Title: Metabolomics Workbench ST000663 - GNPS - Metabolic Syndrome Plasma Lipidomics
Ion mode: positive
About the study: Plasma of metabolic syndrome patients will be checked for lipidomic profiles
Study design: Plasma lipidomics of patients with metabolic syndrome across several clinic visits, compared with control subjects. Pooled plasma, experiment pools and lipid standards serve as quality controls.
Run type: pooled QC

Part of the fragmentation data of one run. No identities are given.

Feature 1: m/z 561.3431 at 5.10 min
mz,intensity
427.382,3
483.303,19
483.327,19
501.315,46
501.339,36
519.333,100

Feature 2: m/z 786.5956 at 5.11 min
mz,intensity
135.069,1
177.054,1
184.071,22
195.064,1
261.145,1
379.213,2
399.387,1
457.815,2
593.445,2
613.014,1
675.060,2
728.534,10
769.466,2
786.598,100

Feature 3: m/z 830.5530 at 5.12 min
mz,intensity
184.073,21
405.266,1
561.343,12
574.356,5
645.429,17
672.384,2
673.440,6
674.434,15
677.440,2
685.472,5
687.465,2
784.551,2
813.337,2
830.551,100

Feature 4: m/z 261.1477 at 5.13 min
mz,intensity
82.996,24
98.976,100
98.986,35
99.980,26
140.001,74
159.003,37
159.999,29
201.025,9
201.038,14
226.108,39

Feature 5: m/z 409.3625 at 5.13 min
mz,intensity
57.072,5
71.087,5
113.132,5
114.137,6
149.023,100
150.026,58
167.032,15
168.039,7
261.151,3
279.160,6
280.161,9
391.350,7
392.285,66
409.363,50

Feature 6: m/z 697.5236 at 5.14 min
mz,intensity
146.982,1
474.474,1
514.456,20
638.448,34
695.283,1
697.523,100

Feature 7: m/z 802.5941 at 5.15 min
mz,intensity
125.005,1
184.074,25
185.078,1
388.181,1
572.325,1
728.480,1
784.581,90
802.587,100

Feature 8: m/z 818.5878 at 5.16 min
mz,intensity
184.073,68
219.172,14
220.179,8
527.297,9
577.267,7
633.339,22
688.394,15
689.395,44
745.458,22
760.545,9
782.569,10
784.580,58
800.576,100
801.518,18

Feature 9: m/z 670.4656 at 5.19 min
mz,intensity
119.089,47
123.121,8
129.053,6
221.225,8
239.241,33
385.289,56
501.361,17
519.368,100
653.436,99
653.453,27
653.464,24

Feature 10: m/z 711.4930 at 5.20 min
mz,intensity
59.062,23
185.080,24
197.099,18
528.494,40
614.515,43
652.462,100

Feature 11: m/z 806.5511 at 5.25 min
mz,intensity
184.073,26
222.089,3
341.123,2
537.341,5
550.348,4
606.410,3
621.435,5
650.437,7
661.464,31
689.459,2
690.469,3
706.462,2
760.546,2
806.551,100

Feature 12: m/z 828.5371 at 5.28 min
mz,intensity
184.074,5
388.187,8
489.349,6
500.310,9
501.254,4
559.322,9
572.328,5
613.344,11
628.398,9
643.415,6
672.412,12
683.453,12
810.602,4
828.536,100

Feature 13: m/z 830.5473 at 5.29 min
mz,intensity
184.072,20
304.094,2
550.345,1
615.346,1
630.405,1
644.426,4
645.429,9
674.425,2
684.437,1
685.464,17
714.475,5
774.451,3
796.533,1
830.547,100

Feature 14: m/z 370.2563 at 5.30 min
mz,intensity
71.078,3
86.102,3
93.073,3
136.929,7
162.949,18
180.961,7
184.070,3
222.017,6
240.028,6
262.253,23
264.267,6
355.251,10
361.256,16
370.259,100

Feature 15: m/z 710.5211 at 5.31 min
mz,intensity
125.005,5
184.074,21
527.448,2
651.429,3
651.453,5
687.782,2
710.512,100

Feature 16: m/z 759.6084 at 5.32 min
mz,intensity
184.073,34
185.077,1
576.495,2
700.494,2
701.555,100
701.620,2

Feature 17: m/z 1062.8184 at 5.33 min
mz,intensity
184.074,11
198.079,1
540.483,3
557.534,2
664.461,6
664.476,2
683.007,3
701.556,56
723.538,43
867.522,2
1045.694,4
1062.816,100

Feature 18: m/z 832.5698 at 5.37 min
mz,intensity
184.073,19
561.340,1
563.356,3
645.433,1
646.434,1
647.446,5
673.463,3
674.439,2
676.450,3
686.471,1
687.478,12
716.480,2
786.560,1
832.564,100

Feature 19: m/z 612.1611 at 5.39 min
mz,intensity
207.032,10
223.063,32
225.044,6
265.021,3
266.997,7
281.051,91
285.010,2
297.083,62
299.062,28
355.070,100
371.103,7
373.081,10
595.134,23
612.163,69

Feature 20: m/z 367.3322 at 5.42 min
mz,intensity
88.114,17
147.119,4
161.133,18
195.124,20
279.099,30
280.090,18
367.335,100

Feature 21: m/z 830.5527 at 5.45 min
mz,intensity
184.073,24
550.353,8
605.406,26
634.380,3
634.411,5
637.399,2
644.426,4
645.433,5
672.411,2
673.396,2
674.423,2
685.463,8
827.865,2
830.546,100

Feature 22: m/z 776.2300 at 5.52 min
mz,intensity
184.073,7
223.063,11
266.998,8
281.051,24
297.081,10
341.018,23
355.070,65
371.101,64
429.088,36
445.119,37
503.106,24
519.137,10
741.191,25
776.229,100

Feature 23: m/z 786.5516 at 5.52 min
mz,intensity
184.074,100
281.053,11
313.278,12
337.276,16
355.062,12
597.484,27
601.501,11
601.532,21
603.504,11
645.480,22
774.563,58
775.556,27
780.562,26
781.550,48

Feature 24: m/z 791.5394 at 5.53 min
mz,intensity
184.074,26
371.107,6
401.191,13
646.487,9
666.396,12
733.535,6
743.467,26
774.570,9
774.588,22
780.543,71
781.550,9
784.544,9
786.543,16
791.540,100

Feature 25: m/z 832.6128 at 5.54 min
mz,intensity
184.072,100
222.087,7
503.327,6
550.355,6
563.350,11
632.423,10
645.431,8
647.449,52
674.429,6
676.448,20
687.479,40
729.524,8
774.559,82
786.562,7

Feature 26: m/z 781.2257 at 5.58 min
mz,intensity
184.074,100
283.048,7
356.070,10
357.068,17
358.070,15
359.065,8
372.103,9
373.100,18
374.099,16
375.095,11
431.089,8
432.086,10
448.118,11
746.190,20

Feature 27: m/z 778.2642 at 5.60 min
mz,intensity
281.051,46
341.018,33
355.070,100
356.071,56
357.068,92
371.102,100
372.101,56
373.099,97
429.089,39
431.087,61
445.120,42
447.117,71
505.106,55
743.190,97

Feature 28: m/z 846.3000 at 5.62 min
mz,intensity
88.114,69
184.076,5
415.036,3
522.983,6
653.132,5
673.052,10
714.596,5
735.049,5
793.962,5
811.216,4
811.247,7
814.990,6
836.991,4
846.308,100

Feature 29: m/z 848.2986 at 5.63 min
mz,intensity
88.113,43
184.073,4
355.077,7
415.035,6
429.088,8
517.142,7
523.979,7
675.055,12
730.535,18
752.490,8
813.215,16
813.254,7
817.036,8
848.295,100

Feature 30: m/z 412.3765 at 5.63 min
mz,intensity
138.130,1
156.138,26
174.156,5
297.277,10
412.381,100
